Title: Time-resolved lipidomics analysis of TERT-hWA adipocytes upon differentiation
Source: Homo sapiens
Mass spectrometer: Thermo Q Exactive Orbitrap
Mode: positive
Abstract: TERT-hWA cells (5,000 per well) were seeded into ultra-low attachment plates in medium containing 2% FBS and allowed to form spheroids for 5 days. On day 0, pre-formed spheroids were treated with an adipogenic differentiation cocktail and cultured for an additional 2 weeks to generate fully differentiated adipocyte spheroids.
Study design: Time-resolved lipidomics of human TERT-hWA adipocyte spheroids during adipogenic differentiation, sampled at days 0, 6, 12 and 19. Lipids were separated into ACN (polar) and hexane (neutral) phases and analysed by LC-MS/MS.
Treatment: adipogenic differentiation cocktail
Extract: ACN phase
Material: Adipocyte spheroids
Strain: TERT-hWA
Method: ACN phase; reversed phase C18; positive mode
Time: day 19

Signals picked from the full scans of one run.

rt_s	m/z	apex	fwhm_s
362	294.2644	3.5e4	64
362	472.4885	3.1e4	19
362	566.1766	2.8e4	19
365	567.3220	1.6e5	54
365	772.6156	7.9e4	11
365	371.1015	5.8e4	35
365	641.8383	5.7e4	310
365	506.2106	4.9e4	19
368	519.3606	1.3e5	56
368	490.3454	1.1e5	48
368	478.4106	6.7e4	56
368	583.2958	4.3e4	38
368	576.8453	2.9e4	53
368	536.8786	2.6e4	16
370	478.3361	1.2e5	51
370	831.5759	6.0e4	62
370	376.3425	4.1e4	51
370	564.8149	3.1e4	29
370	298.3472	2.6e4	29
373	480.8414	8.8e4	374
373	522.3118	8.0e4	46
373	728.5891	7.1e4	11
373	620.7767	3.4e4	123
376	504.8592	1.3e5	376
376	730.2460	1.3e5	13
376	967.5919	1.2e5	19
376	286.9075	6.4e4	382
376	476.9063	3.1e4	29
376	582.8636	2.9e4	29
378	962.6360	1.6e5	19
378	990.6687	5.7e4	16
378	698.7925	5.4e4	299
378	832.5787	3.8e4	45
378	252.1813	3.0e4	72
378	495.8341	2.6e4	13
381	482.3250	3.4e4	37
381	820.7792	3.0e4	40
381	672.7783	2.6e4	48
384	748.5495	6.1e4	32
384	280.2485	2.9e4	29
384	257.0999	2.8e4	21
386	640.5366	6.6e4	13
386	746.5340	3.6e4	16
386	316.1759	2.8e4	59
389	269.0747	5.1e4	488
389	536.4528	3.4e4	29
389	309.2838	2.7e4	16
392	280.2124	3.2e4	91
392	486.7978	3.0e4	29
392	253.2161	2.8e4	48
394	596.5104	6.4e4	19
394	420.2604	4.0e4	128
394	310.9132	3.8e4	259
394	317.8860	3.3e4	136
394	732.5523	2.8e4	29
394	271.1537	2.4e4	19
397	442.3321	1.7e5	45
397	470.3639	1.3e5	45
397	425.3058	1.0e5	48
397	450.3376	1.0e5	11
397	369.1891	3.8e4	27
397	399.3475	3.0e4	29
397	358.3322	2.9e4	35
397	307.8571	2.6e4	35
400	320.2438	2.8e4	29
400	257.1369	2.7e4	29
402	436.8709	1.8e5	435
402	552.4845	7.6e4	19
402	265.1802	2.8e4	27
402	495.8347	2.7e4	11
402	294.8661	2.6e4	16
405	271.0331	6.7e4	187
405	684.8041	5.3e4	312
405	702.5376	3.1e4	67
405	536.8789	2.6e4	16
408	352.1032	3.0e4	35
410	508.4581	8.3e4	16
410	374.2542	3.0e4	35
416	824.5301	1.7e5	11
416	471.2881	1.4e5	37
416	776.5805	5.4e4	19
416	509.3257	5.3e4	27
416	391.1080	3.4e4	56
416	283.2264	2.8e4	13
416	364.8107	2.5e4	19
418	798.5139	1.2e5	11
418	326.3422	1.1e5	53
418	604.7908	3.2e4	69
418	330.2282	3.0e4	67
418	356.3530	2.6e4	11
418	407.3344	2.5e4	30
421	488.3955	1.5e5	35
421	477.3557	5.7e4	19
421	404.2650	4.0e4	202
421	375.0669	3.8e4	234
424	516.4270	1.8e5	27
424	493.3509	1.2e5	35
424	437.8757	8.3e4	342
424	464.4314	7.9e4	37
424	505.8635	7.3e4	299
424	620.4326	7.1e4	11
424	352.2483	2.9e4	27
424	313.2359	2.9e4	56
424	284.2226	2.4e4	16
426	373.0698	4.2e4	406
426	348.2386	4.2e4	291
426	340.2122	3.3e4	48
426	408.2606	3.3e4	43
426	320.2437	3.1e4	11
426	308.2073	3.1e4	27
426	467.3146	3.0e4	16
426	330.3007	3.0e4	64
426	364.3064	3.0e4	40
426	365.3460	2.8e4	27
429	580.2292	1.5e5	27
429	431.9182	7.0e4	272
429	393.2881	4.4e4	40
429	490.3897	3.8e4	11
429	538.8005	3.6e4	85
429	476.9061	2.8e4	32
432	371.1017	6.1e4	27
432	400.9035	4.1e4	216
432	276.2174	3.9e4	270
432	427.8473	3.3e4	67
434	647.4237	1.5e5	8
434	546.8321	1.2e5	366
434	420.4055	7.4e4	45
434	273.1390	3.1e4	48
437	1159.6864	1.5e5	13
437	614.8196	9.3e4	339
437	1138.7578	8.9e4	11
437	1143.7125	6.1e4	11
440	676.4922	1.2e5	29
440	766.7794	4.5e4	173
440	567.8924	4.2e4	240
440	252.9976	3.7e4	53
440	759.5032	3.6e4	24
440	777.8135	3.6e4	61
440	495.8342	3.0e4	35
440	340.3580	2.5e4	13
442	448.4006	5.4e4	48
442	563.8224	3.4e4	45
442	332.2435	3.0e4	112
442	283.1906	3.0e4	51
445	548.4684	1.3e5	43
445	520.4372	9.9e4	51
445	682.8071	8.0e4	304
445	510.3563	7.2e4	40
445	536.1665	6.0e4	176
445	631.4917	4.0e4	19
445	281.1654	3.2e4	48
445	289.1793	3.0e4	19
445	672.7785	2.9e4	24
445	322.2955	2.9e4	43
445	362.3630	2.4e4	24
448	915.6700	1.7e5	21
448	534.3953	1.2e5	11
448	818.7822	4.5e4	235
448	776.5799	3.3e4	16
448	536.8791	3.2e4	21
448	377.3271	3.0e4	69
450	859.6069	1.2e5	37
450	376.3790	6.6e4	37
450	447.3151	3.6e4	29
450	469.2951	3.2e4	29
453	708.8211	5.8e4	256
453	323.1469	3.9e4	221
453	340.2121	3.2e4	37
453	469.3647	3.1e4	24
453	257.0999	3.0e4	32
453	564.8148	2.9e4	11
453	820.7798	2.9e4	40
456	605.4763	9.7e4	13
456	571.3792	3.6e4	13
456	358.3322	2.9e4	24
458	640.8345	7.7e4	331
458	709.8259	4.4e4	173
458	964.7863	3.7e4	152
458	252.1812	3.3e4	43
461	828.8108	8.3e4	179
461	472.4380	6.3e4	32
461	332.9160	4.1e4	296
461	427.3797	4.0e4	21
461	886.7693	3.6e4	126
461	328.2484	3.5e4	16
461	538.8007	3.1e4	37
461	327.3819	2.8e4	19
464	974.8145	3.2e4	35
464	326.2543	3.2e4	112
464	344.2073	2.8e4	40
466	534.4527	9.3e4	45
466	778.5394	8.4e4	21
466	616.8166	6.4e4	310
466	776.8078	4.5e4	355
466	307.1903	4.3e4	45
466	834.7664	3.7e4	155
466	408.9189	3.7e4	168
466	604.7910	3.3e4	88
469	514.8763	4.4e4	331
469	536.8792	2.7e4	16
